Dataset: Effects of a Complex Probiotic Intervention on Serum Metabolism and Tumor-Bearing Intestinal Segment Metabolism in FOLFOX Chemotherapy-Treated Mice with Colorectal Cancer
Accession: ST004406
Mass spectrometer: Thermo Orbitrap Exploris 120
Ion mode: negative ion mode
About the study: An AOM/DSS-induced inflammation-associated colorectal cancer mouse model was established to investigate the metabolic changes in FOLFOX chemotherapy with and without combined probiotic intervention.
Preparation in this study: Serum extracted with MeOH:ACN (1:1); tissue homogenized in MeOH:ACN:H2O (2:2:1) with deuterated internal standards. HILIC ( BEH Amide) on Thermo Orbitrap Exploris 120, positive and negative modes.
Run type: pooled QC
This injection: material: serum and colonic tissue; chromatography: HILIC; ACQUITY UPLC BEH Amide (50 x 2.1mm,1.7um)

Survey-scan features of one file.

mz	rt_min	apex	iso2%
1149.010	3.32	9.7e6	-
1055.027	3.32	9.4e6	-
1084.048	3.32	8.4e6	-
1026.005	3.32	8.3e6	-
1096.029	3.32	8.3e6	15
1137.030	3.32	7.5e6	-
891.523	3.32	7.3e6	-
79.449	3.32	6.9e6	-
932.524	3.32	6.8e6	-
850.522	3.32	6.6e6	-
1002.547	3.32	6.5e6	-
1014.527	3.32	6.5e6	-
879.542	3.32	6.4e6	-
920.544	3.32	6.4e6	-
961.545	3.32	6.0e6	-
1043.549	3.32	5.4e6	-
1108.008	3.32	5.4e6	-
1137.532	3.32	5.1e6	-
1178.032	3.32	5.0e6	-
756.036	3.32	4.7e6	-
1084.551	3.32	4.3e6	-
1125.551	3.32	4.1e6	-
797.539	3.32	3.2e6	-
88.560	3.32	3.1e6	-
1178.533	3.32	2.8e6	-
944.003	3.33	9.0e6	-
973.525	3.33	7.5e6	-
686.015	3.33	5.3e6	-
985.506	3.33	4.9e6	-
944.504	3.33	4.7e6	-
1026.507	3.33	4.6e6	-
1096.530	3.33	4.3e6	-
862.502	3.33	4.3e6	-
903.503	3.33	4.3e6	-
821.501	3.33	4.1e6	-
698.497	3.33	3.9e6	-
657.496	3.33	3.6e6	-
1149.511	3.33	3.2e6	-
656.994	3.34	3.8e7	4
738.996	3.34	3.6e7	4
591.022	3.34	7.4e6	-
739.498	3.34	5.1e6	-
780.499	3.34	4.6e6	-
955.983	3.34	4.4e6	-
996.984	3.34	3.9e6	-
1037.986	3.34	3.9e6	-
1119.989	3.34	3.4e6	-
616.494	3.34	3.3e6	-
1160.988	3.34	3.3e6	-
1078.986	3.34	3.0e6	-
1172.970	3.34	2.4e6	-
915.484	3.34	2.4e6	-
1131.970	3.34	2.1e6	-
956.486	3.34	2.1e6	-
997.487	3.34	2.0e6	-
1038.488	3.34	1.9e6	-
574.991	3.35	2.8e7	3
509.020	3.35	1.7e7	-
427.017	3.35	1.7e7	-
697.995	3.35	1.2e7	-
615.992	3.35	9.0e6	-
791.978	3.35	7.6e6	-
709.976	3.35	7.3e6	-
750.977	3.35	6.9e6	-
926.962	3.35	6.5e6	-
832.980	3.35	6.0e6	-
873.981	3.35	5.7e6	-
1008.965	3.35	5.5e6	-
1090.968	3.35	3.9e6	9
778.989	3.35	3.1e6	-
751.478	3.35	3.1e6	-
792.480	3.35	2.7e6	-
967.964	3.35	2.7e6	-
1049.967	3.35	2.4e6	-
860.991	3.35	2.2e6	-
874.483	3.35	2.2e6	-
833.481	3.35	2.1e6	-
710.477	3.35	2.0e6	-
386.998	3.35	2.0e6	-
492.988	3.36	1.5e7	3
345.014	3.36	1.5e7	3
410.986	3.36	8.8e6	-
668.974	3.36	5.9e6	-
844.960	3.36	5.2e6	-
627.973	3.36	5.0e6	-
263.011	3.36	4.3e6	-
885.961	3.36	3.4e6	-
696.986	3.36	3.4e6	-
803.959	3.36	3.2e6	-
1020.946	3.36	1.9e6	-
669.476	3.36	1.9e6	-
762.957	3.38	3.9e6	-
614.984	3.38	3.6e6	-
680.955	3.38	3.0e6	-
580.057	3.38	2.8e6	-
586.972	3.38	2.3e6	-
721.956	3.38	2.1e6	-
170.043	3.39	1.0e7	-
88.040	3.39	7.8e6	-
416.051	3.39	4.6e6	-
498.054	3.39	3.5e6	-
334.048	3.39	3.1e6	-
143.991	3.39	2.3e6	-
181.009	3.40	8.0e6	-
212.064	3.40	7.3e6	-
99.006	3.40	5.7e6	-
376.070	3.40	4.1e6	-
458.073	3.40	3.8e6	-
540.075	3.40	2.7e6	-
130.062	3.40	2.3e6	-
294.067	3.40	2.1e6	-
146.965	3.42	5.4e6	-
328.983	3.42	2.7e6	-
246.980	3.43	2.2e6	-
165.019	3.54	5.6e6	1
146.965	3.59	5.3e6	-
145.061	3.74	1.8e7	1
239.076	3.74	5.2e6	2
179.055	3.74	4.4e6	1
325.124	3.74	3.2e6	3
316.115	3.75	2.4e7	2
242.079	3.75	2.0e7	1
117.019	3.75	1.8e7	1
121.044	3.75	5.4e6	1
141.016	3.75	4.8e6	-
313.112	3.75	2.0e6	2
230.039	3.76	3.2e6	1
146.966	3.80	4.0e6	-
194.927	4.12	9.9e7	9
98.955	4.12	3.4e6	-
216.908	4.12	2.5e6	-
252.914	4.16	4.2e6	-
270.938	4.16	2.2e6	-
288.949	4.17	6.3e6	-
133.014	4.18	2.2e6	-
173.009	4.22	5.9e6	1
129.019	4.22	2.2e6	1
191.019	4.86	3.7e6	1
235.953	5.18	2.2e6	-
194.905	5.20	1.9e6	-
